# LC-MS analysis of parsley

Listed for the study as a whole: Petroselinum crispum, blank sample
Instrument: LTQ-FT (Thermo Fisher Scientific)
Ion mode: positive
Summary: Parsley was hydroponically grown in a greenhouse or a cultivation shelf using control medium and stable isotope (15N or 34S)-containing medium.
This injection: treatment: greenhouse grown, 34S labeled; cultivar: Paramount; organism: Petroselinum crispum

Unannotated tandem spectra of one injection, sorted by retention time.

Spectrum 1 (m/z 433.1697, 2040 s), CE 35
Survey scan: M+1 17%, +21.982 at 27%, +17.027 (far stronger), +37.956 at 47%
# mz	Abundance
414.4406	1000
183.1317	418
327.0632	396
351.9876	323
382.6991	298
341.1865	289
359.1239	222
415.1811	206
317.9288	199
411.2781	186
389.2419	183
385.2422	170
262.3085	150
387.2964	148
405.2159	147
270.0117	141
418.3322	141
239.7607	141
304.7021	140
235.1196	140
396.2120	133
334.0169	111

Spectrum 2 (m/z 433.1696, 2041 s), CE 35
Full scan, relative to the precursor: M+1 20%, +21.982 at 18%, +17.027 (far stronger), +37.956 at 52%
# mz	Abundance
415.2099	1000
327.2905	559
423.7976	430
385.7898	332
389.2068	325
301.2960	304
401.0712	210
351.9944	206
259.0749	192
369.3688	156
302.0401	147
414.1921	145
144.9156	132
371.0681	124
286.3006	110
355.2764	104
375.3426	99
416.2469	99
189.0803	94
146.1603	94
271.0797	94
313.1050	89

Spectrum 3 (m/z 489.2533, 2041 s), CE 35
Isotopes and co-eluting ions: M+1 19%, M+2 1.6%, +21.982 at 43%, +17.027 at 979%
# mz	Abundance
283.1632	1000
209.1091	63
430.8949	17
147.0760	16
446.2012	13
472.3320	13
163.1024	12

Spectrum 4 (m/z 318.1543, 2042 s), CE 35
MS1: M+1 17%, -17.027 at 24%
# mz	Abundance
265.0858	1000
300.9049	930
204.8982	844
247.0774	689
229.0965	335
300.2318	221
186.9750	124
180.0720	102
121.0067	72
283.0915	32
251.9985	32
272.0420	27
179.1273	27
156.0931	25
236.8045	18
274.1867	17
145.0275	15
155.0922	11
222.9628	10

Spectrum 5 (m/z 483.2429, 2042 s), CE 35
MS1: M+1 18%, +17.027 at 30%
# mz	Abundance
465.1122	1000
474.2819	546
321.1945	458
417.1150	228
464.4004	212
439.1914	191
285.2384	174
437.3347	170
452.7448	154
466.0582	150
303.3172	137
356.4053	136
421.2473	133
453.4368	130
396.2322	103
435.2612	98
429.0777	98
378.0612	85
463.1032	72
260.0411	71
351.2194	62
363.4285	54

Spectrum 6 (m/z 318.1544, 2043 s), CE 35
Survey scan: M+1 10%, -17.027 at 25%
# mz	Abundance
264.9392	1000
300.9205	833
204.9267	817
247.1155	514
229.0640	328
300.2890	235
187.0202	135
121.0266	78
179.0358	61
264.2953	55
180.0499	49
272.1159	29
283.0312	29
156.0100	27
163.0021	21
297.7634	19
251.9283	16
223.1020	16
286.1851	16
245.7386	14
238.0774	14

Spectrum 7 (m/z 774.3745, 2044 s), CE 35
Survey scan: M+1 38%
# mz	Abundance
645.2735	1000
612.0996	674
682.4269	281
449.8745	241
756.5001	230
592.5950	192
611.2718	162
643.0931	158
449.2361	146
336.2597	144
436.1266	101
741.9642	100
477.1064	95
393.0833	90
708.2206	89
597.9434	89
752.4235	86
254.2340	84
498.4728	84
443.0771	84
582.3380	78
231.2426	68

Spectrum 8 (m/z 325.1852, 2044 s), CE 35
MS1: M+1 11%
# mz	Abundance
132.9752	1000
176.9699	384
221.1213	206
239.1338	202
283.1756	177
309.1023	172
250.9719	108
265.0442	53
233.1022	38
270.1461	37
195.2004	27
215.1518	27
321.3127	20
269.1783	19
130.9126	18
298.2498	17
295.0109	17
175.0229	15
261.1954	14
267.1217	13
164.9167	12
232.0074	12

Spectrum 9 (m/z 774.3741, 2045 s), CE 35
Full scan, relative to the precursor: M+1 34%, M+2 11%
# mz	Abundance
645.3953	1000
570.2079	515
558.1755	505
706.3215	466
720.3627	402
699.2922	347
756.0809	346
611.7952	315
713.1120	295
250.9780	286
728.3005	276
642.3161	253
740.6038	232
568.0449	200
730.6297	189
288.1008	179
447.0896	169
564.6827	158
594.3687	158
302.2113	157
411.0908	147
742.4138	137

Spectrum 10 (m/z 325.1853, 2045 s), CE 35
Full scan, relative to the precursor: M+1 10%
# mz	Abundance
290.8456	1000
269.1164	570
270.1328	425
236.0428	293
308.1497	276
249.0140	236
230.9856	228
272.9958	220
164.0248	189
290.1523	125
309.2368	107
163.0998	88
266.1836	65
161.9891	62
268.0584	61
262.8889	60
215.1100	53
213.1452	51
280.3445	50
148.0155	46
229.2137	41
316.6895	41

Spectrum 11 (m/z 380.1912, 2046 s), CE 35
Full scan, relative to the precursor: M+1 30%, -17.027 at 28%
# mz	Abundance
362.1078	1000
218.0414	418
342.2303	380
275.2415	344
318.3401	272
363.0244	254
193.9111	148
233.2668	138
164.8648	136
334.0261	130
246.9984	118
265.9706	118
292.8710	118
370.7799	100
299.1895	94
178.1455	89
201.0241	88
316.2021	83
360.4120	71
300.9624	70
167.0056	65
215.8574	65

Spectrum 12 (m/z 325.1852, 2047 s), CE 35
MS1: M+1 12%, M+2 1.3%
# mz	Abundance
290.8824	1000
269.1954	759
270.2186	451
236.0549	404
307.9079	210
230.9468	206
249.0302	166
163.0661	142
164.0025	135
308.9901	130
273.1401	116
268.2007	111
298.3232	103
289.9062	91
263.7571	83
280.3090	80
317.0854	69
280.9609	63
311.0753	53
233.0559	51
215.1108	33
312.0316	28

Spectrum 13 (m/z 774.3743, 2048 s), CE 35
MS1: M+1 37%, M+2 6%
# mz	Abundance
599.2549	1000
451.1141	899
643.1044	810
559.3362	535
558.7197	458
295.0710	432
741.9128	411
478.2957	396
537.4524	383
740.5793	358
343.2782	322
351.2750	305
573.1545	282
377.1453	275
328.8856	259
644.4477	244
738.0131	229
333.1352	228
487.2112	228
569.6923	213
324.9727	198
630.5287	182

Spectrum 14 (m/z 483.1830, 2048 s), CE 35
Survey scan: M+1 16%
# mz	Abundance
321.1192	1000
465.2160	744
437.2031	220
285.1891	154
447.1987	146
296.8907	131
296.1868	97
359.1671	97
335.6622	87
450.7905	85
315.1291	82
474.2993	79
213.8266	76
339.1053	73
453.1967	72
257.2840	70
303.2926	70
367.3770	67
292.0060	64
283.3282	61
314.2182	55
289.7878	55

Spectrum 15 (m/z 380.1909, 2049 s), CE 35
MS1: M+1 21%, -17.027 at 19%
# mz	Abundance
362.1350	1000
318.1340	277
251.0155	264
343.9026	221
233.0933	194
363.2598	193
204.7820	185
181.0094	171
313.3772	162
218.1591	150
293.0958	150
360.1312	135
261.0388	130
288.2568	123
261.9273	122
338.3434	110
327.2485	109
270.2222	107
258.8312	92
152.1958	83
254.1847	79
276.9113	79

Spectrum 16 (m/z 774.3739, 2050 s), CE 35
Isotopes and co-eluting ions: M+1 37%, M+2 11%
# mz	Abundance
686.2076	1000
757.2870	955
366.3667	753
613.0014	736
243.8970	535
558.4485	471
451.0750	425
474.8002	414
576.1419	414
571.9850	400
708.4676	383
362.9044	377
646.1567	377
555.3273	325
598.6107	320
502.4847	303
728.3055	263
500.4462	244
510.9117	244
685.3715	244
643.3660	225
578.1343	206

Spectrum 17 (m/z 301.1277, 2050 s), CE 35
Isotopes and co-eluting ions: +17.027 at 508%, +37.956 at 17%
# mz	Abundance
286.1247	1000
282.9351	320
240.7302	76
259.2120	71
269.1058	50
287.1046	47
211.8983	45
265.1642	42
245.1090	37
255.2039	35
257.3156	34
284.0359	30
162.8497	28
199.1187	26
139.0586	26
284.7883	24
157.1969	23
179.0337	22
196.9414	22
273.1469	21
252.8922	20
233.0270	20

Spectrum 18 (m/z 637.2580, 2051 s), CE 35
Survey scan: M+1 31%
# mz	Abundance
205.0589	1000
475.2451	594
187.9432	416
474.1609	357
327.2785	86
328.3389	43
619.4059	29
570.5110	25
457.0541	20
575.0991	13
583.1352	12
310.0356	11

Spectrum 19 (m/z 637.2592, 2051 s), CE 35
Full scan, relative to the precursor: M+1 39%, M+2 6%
# mz	Abundance
205.0998	1000
474.2433	614
475.3388	595
188.0972	421
619.3122	39
328.2192	36
327.2907	32
601.2385	29
542.2138	22
337.0898	16
585.1264	12
413.1752	11
524.0643	10
562.2378	10
420.7401	10

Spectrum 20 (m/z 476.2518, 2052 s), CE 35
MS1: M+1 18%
# mz	Abundance
251.0588	1000
233.0613	889
412.8946	632
394.8089	396
297.1266	79
261.0354	49
283.1714	30
377.2280	28
146.9799	21
458.1050	21
189.0794	17
279.0229	15
314.3318	13
144.9885	12
458.9623	11

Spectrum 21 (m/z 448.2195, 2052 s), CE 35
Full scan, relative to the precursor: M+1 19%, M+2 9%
# mz	Abundance
412.2100	1000
271.1332	972
247.3051	824
430.0293	803
286.2554	364
439.8503	245
188.9828	234
330.1074	223
349.9494	222
389.9544	210
297.0277	210
314.1490	198
272.2042	198
213.0569	176
364.0654	175
162.9246	165
280.1389	142
256.0559	140
332.3381	116
431.2753	116
361.8277	104

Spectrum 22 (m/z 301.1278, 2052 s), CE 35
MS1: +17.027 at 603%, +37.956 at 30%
# mz	Abundance
286.1206	1000
283.0068	262
287.1308	211
241.1103	152
233.1321	130
273.2841	99
259.1368	74
265.1197	63
158.0638	52
268.9832	38
258.3212	37
171.0813	36
213.2736	32
240.1235	28
152.1163	25
272.2089	23
174.0641	22
292.3405	22
226.8374	20
255.1582	20
195.0086	19
145.0827	19

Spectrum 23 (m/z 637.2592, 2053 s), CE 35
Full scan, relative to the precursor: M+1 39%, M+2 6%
# mz	Abundance
204.9713	1000
206.0424	789
476.3079	707
188.0269	591
189.0834	393
475.3201	324
620.1910	212
327.3165	185
474.3323	173
297.3047	117
421.8987	103
621.1713	60
479.1900	58
506.4548	56
329.3318	54
602.2374	48
456.7679	41
533.1074	41
325.9377	40
497.2697	38
442.3784	30
564.1175	29

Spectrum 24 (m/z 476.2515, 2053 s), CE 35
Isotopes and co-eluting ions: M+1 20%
# mz	Abundance
251.1080	1000
233.0602	875
412.8319	738
395.0373	396
297.1498	36
394.2942	36
147.0178	24
189.0872	23
283.1040	17
458.0496	15
191.0205	12
329.1734	12
377.1008	11
261.1517	11

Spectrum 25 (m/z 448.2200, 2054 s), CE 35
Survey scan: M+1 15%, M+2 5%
# mz	Abundance
430.2881	1000
272.1258	328
404.1082	236
358.3196	223
344.1560	222
285.7036	222
330.3704	208
390.1646	186
203.2473	168
430.9001	155
269.2328	144
361.9196	130
301.2170	128
271.0507	118
388.2779	115
326.9734	115
421.1800	108
412.1880	94
286.3274	79
438.8572	72
305.1327	64

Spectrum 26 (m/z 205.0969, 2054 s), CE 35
# mz	Abundance
187.9778	1000

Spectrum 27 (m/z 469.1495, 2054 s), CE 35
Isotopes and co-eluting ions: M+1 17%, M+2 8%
# mz	Abundance
451.2240	1000
306.1947	566
425.1625	296
368.1245	237
206.0949	180
307.2481	177
305.2419	156
369.2441	131
433.3362	108
160.1209	89
432.7260	82
220.1584	66
288.1248	56
383.0718	41
422.3752	36
405.1606	35
221.1819	35
187.9855	30
343.2640	28
269.9788	25
174.0948	23
206.9927	22

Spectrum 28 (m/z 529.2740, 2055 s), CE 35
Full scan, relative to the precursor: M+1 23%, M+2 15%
# mz	Abundance
325.0282	1000
511.0785	731
205.0633	409
191.0618	405
367.0824	356
352.8427	277
521.2974	237
485.3893	228
188.1134	212
489.2875	205
349.0963	201
306.9811	177
476.7730	168
413.3320	141
154.9331	132
385.4762	122
454.2057	116
338.1432	109
173.0899	109
162.8076	108
318.6896	90
313.0182	89

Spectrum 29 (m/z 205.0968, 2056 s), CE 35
# mz	Abundance
188.0579	1000

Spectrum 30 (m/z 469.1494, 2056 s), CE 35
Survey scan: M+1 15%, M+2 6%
# mz	Abundance
451.1789	1000
368.1774	283
450.3301	277
306.2224	233
206.0230	174
220.1676	122
425.2174	108
307.1850	68
305.2681	63
432.9933	40
288.1600	38
221.0517	35
369.1196	31
174.1863	27
206.9819	25
160.0475	24
304.2989	22
415.1171	21
276.9959	19
289.1021	19
224.1905	18
407.1216	18
